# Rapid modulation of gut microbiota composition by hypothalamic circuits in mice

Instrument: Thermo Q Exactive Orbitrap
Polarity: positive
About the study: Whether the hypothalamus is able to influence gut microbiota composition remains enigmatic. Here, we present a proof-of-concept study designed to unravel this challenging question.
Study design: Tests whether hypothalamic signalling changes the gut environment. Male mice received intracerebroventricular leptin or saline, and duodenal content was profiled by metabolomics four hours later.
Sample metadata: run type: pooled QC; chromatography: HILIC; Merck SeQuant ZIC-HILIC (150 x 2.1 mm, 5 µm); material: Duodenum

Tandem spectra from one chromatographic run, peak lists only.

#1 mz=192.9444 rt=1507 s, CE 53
62.969:816 92.001:879 104.952:846 152.065:999

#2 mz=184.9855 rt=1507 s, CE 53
52.781:768 56.863:999 61.500:850 81.624:909 95.487:854 174.755:893

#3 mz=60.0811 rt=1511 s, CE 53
60.045:58 60.056:31 60.081:999

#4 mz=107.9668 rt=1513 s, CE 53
63.000:999 65.901:187 72.081:223 92.003:339

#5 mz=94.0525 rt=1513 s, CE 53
52.019:999 70.913:714

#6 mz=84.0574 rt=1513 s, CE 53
51.388:747 52.799:748 66.111:999

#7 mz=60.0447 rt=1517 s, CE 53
60.045:60 60.056:22 60.081:999

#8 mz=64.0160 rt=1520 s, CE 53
53.695:656 54.774:686 56.862:708 57.218:605 57.720:648 64.019:999

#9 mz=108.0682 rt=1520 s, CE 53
63.000:999 92.002:396

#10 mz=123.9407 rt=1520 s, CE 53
59.631:736 63.249:775 77.091:965 80.950:879 87.485:862 88.467:999 115.713:957

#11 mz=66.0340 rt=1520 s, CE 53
51.854:31 53.003:30 57.548:39 66.034:999

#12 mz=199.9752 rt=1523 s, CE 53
51.811:999 62.475:806 83.329:833 92.106:797 105.344:875

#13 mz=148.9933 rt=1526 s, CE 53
50.204:694 61.414:760 75.321:852 95.097:926 147.377:999

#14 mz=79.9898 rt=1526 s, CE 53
51.076:927 62.407:957 73.099:999

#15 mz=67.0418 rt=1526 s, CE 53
50.493:982 51.165:827 53.326:823 54.848:999 60.814:803

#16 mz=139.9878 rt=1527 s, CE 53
52.508:776 69.257:650 78.187:759 86.741:999 87.478:779 122.612:833 133.999:771

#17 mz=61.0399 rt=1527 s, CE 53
57.583:204 61.040:999

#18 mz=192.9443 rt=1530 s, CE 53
52.341:566 55.559:579 92.002:999 129.383:712 141.171:651 164.731:960

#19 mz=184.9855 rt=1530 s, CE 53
59.996:761 64.957:898 100.864:932 108.077:999

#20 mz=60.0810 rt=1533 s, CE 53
60.045:63 60.056:26 60.081:999

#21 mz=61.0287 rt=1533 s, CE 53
61.029:445 61.040:662 61.078:168 61.084:999

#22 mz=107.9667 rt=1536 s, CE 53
57.397:250 63.000:999 72.713:257 90.096:266 102.700:302

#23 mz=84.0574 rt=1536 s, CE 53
56.050:999 84.056:868

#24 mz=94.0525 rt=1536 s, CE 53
52.019:995 59.099:961 59.803:993 65.053:980 68.760:997 78.810:985 85.613:999

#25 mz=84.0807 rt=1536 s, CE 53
80.750:277 84.081:999

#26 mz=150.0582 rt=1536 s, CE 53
56.050:988 61.011:999 104.053:842 134.096:324

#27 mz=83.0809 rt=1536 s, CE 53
61.358:999 76.846:886

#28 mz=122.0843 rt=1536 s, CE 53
61.971:118 75.076:999 80.948:154 82.051:106 105.070:114 109.103:104 114.856:118 119.903:111

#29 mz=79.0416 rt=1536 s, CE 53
50.611:46 52.019:999 70.369:46 79.042:97

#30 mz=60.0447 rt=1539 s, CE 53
60.045:71 60.056:23 60.081:999
